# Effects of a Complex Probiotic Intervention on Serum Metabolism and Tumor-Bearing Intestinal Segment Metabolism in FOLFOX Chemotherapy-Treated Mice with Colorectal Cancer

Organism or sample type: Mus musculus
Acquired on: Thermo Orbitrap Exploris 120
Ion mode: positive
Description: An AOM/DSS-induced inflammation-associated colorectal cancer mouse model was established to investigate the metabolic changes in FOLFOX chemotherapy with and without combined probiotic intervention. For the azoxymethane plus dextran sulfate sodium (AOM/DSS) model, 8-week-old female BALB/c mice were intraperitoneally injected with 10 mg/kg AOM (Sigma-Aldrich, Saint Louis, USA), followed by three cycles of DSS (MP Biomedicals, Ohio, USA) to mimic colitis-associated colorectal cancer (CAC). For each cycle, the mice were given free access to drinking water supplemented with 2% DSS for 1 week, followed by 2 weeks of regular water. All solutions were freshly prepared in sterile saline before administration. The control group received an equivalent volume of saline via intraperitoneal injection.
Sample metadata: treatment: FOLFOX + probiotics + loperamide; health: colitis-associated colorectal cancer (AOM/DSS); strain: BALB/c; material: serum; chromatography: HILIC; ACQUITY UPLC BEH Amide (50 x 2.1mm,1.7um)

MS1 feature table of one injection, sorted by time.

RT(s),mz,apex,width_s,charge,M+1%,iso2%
190,144.066,1.8e5,8,-,-,-
190,155.043,1.7e5,3,-,-,-
190,190.098,1.6e5,6,-,-,-
190,188.128,1.4e5,7,-,-,-
190,111.092,1.3e5,8,-,-,-
190,175.071,1.3e5,3,-,-,-
190,126.055,1.2e5,12,-,-,-
190,153.088,1.1e5,5,-,-,-
190,116.081,1.1e5,6,-,-,-
190,198.124,1.0e5,9,-,-,-
190,281.090,1.0e5,9,-,-,-
190,199.999,9.9e4,12,-,-,-
190,225.207,9.8e4,7,-,-,-
190,140.118,9.6e4,6,-,-,-
190,100.076,9.2e4,8,-,-,-
190,232.129,9.0e4,3,-,-,-
190,179.118,8.9e4,7,-,-,-
190,152.071,8.9e4,6,-,-,-
190,156.102,8.8e4,6,-,-,-
190,199.180,8.5e4,12,-,-,-
190,446.136,8.2e4,8,-,-,-
190,216.134,8.1e4,7,-,-,-
190,99.055,8.1e4,7,-,-,-
190,125.071,7.6e4,7,-,-,-
190,106.086,7.4e4,6,-,-,-
190,188.082,7.3e4,5,-,-,-
190,161.092,7.2e4,6,-,-,-
190,122.081,6.9e4,9,-,-,-
190,233.915,6.8e4,6,-,-,-
191,204.134,2.1e6,4,1,8,-
191,256.081,1.6e6,3,-,-,-
191,104.071,7.6e5,5,-,-,-
191,124.039,4.6e5,3,-,-,-
191,201.087,3.9e5,2,-,-,-
191,175.119,3.8e5,6,-,-,-
191,86.060,3.3e5,4,-,-,-
191,147.076,2.3e5,4,-,-,-
191,185.032,1.7e5,3,-,-,-
191,308.197,1.6e5,3,-,-,-
191,238.119,1.4e5,3,-,-,-
191,147.113,1.2e5,12,-,-,-
191,157.097,1.1e5,6,-,-,-
191,160.097,1.1e5,10,-,-,-
191,162.076,9.3e4,13,-,-,-
191,139.061,8.2e4,5,-,-,-
191,165.066,7.2e4,6,-,-,-
192,218.139,3.4e5,2,-,-,-
192,127.050,2.7e5,3,-,-,-
192,124.024,1.1e5,13,-,-,-
192,193.154,9.6e4,2,-,-,-
192,167.049,7.0e4,12,-,-,-
193,76.078,8.0e5,5,-,-,-
193,271.140,5.2e5,3,-,-,-
193,190.107,4.1e5,3,-,-,-
193,76.093,1.8e5,3,-,-,-
193,614.484,7.7e4,8,-,-,-
193,401.124,7.3e4,4,-,-,-
194,152.142,1.0e6,4,1,4,-
194,901.229,1.5e5,4,-,-,-
194,570.457,1.1e5,6,1,33,-
194,213.066,1.0e5,4,-,-,-
194,116.030,8.4e4,3,-,-,-
194,611.184,7.6e4,5,-,-,-
194,584.473,7.2e4,8,-,-,-
194,540.447,7.1e4,8,-,-,-
194,232.009,6.9e4,3,-,-,-
194,161.198,2.7e5,4,-,-,-
194,158.188,2.5e5,3,-,-,-
194,83.120,1.4e5,4,-,-,-
194,123.088,1.1e5,3,-,-,-
194,526.431,9.3e4,8,1,37,-
194,685.204,7.1e4,12,-,-,-
195,169.257,3.4e6,3,1,7,-
195,84.126,3.0e6,4,-,-,-
195,168.251,8.4e5,3,-,-,-
195,118.086,8.1e5,3,-,-,-
195,166.086,6.4e5,3,-,-,-
195,146.081,1.6e5,3,-,-,-
195,179.024,1.3e5,4,-,-,-
195,283.140,1.1e5,2,-,-,-
195,610.184,9.0e4,13,-,-,-
195,86.129,8.1e4,4,-,-,-
195,181.023,7.1e4,4,-,-,-
196,120.102,1.8e6,3,-,-,-
196,130.097,8.1e5,3,-,-,-
196,283.062,6.0e5,3,-,-,-
196,99.092,1.0e5,2,-,-,-
196,246.133,9.1e4,2,-,-,-
196,102.055,8.2e4,12,-,-,-
197,143.081,3.1e6,2,-,-,-
197,144.927,8.1e5,2,-,-,-
197,602.922,3.3e6,2,-,-,-
197,107.114,1.1e6,2,-,-,-
198,84.557,3.2e6,2,-,-,-
198,943.923,1.9e6,3,-,-,-
198,135.003,1.2e6,4,-,-,-
198,284.972,1.1e6,8,-,-,-
198,448.978,7.0e5,5,-,-,-
199,582.995,1.4e6,5,-,-,-
199,299.009,1.3e6,4,-,-,-
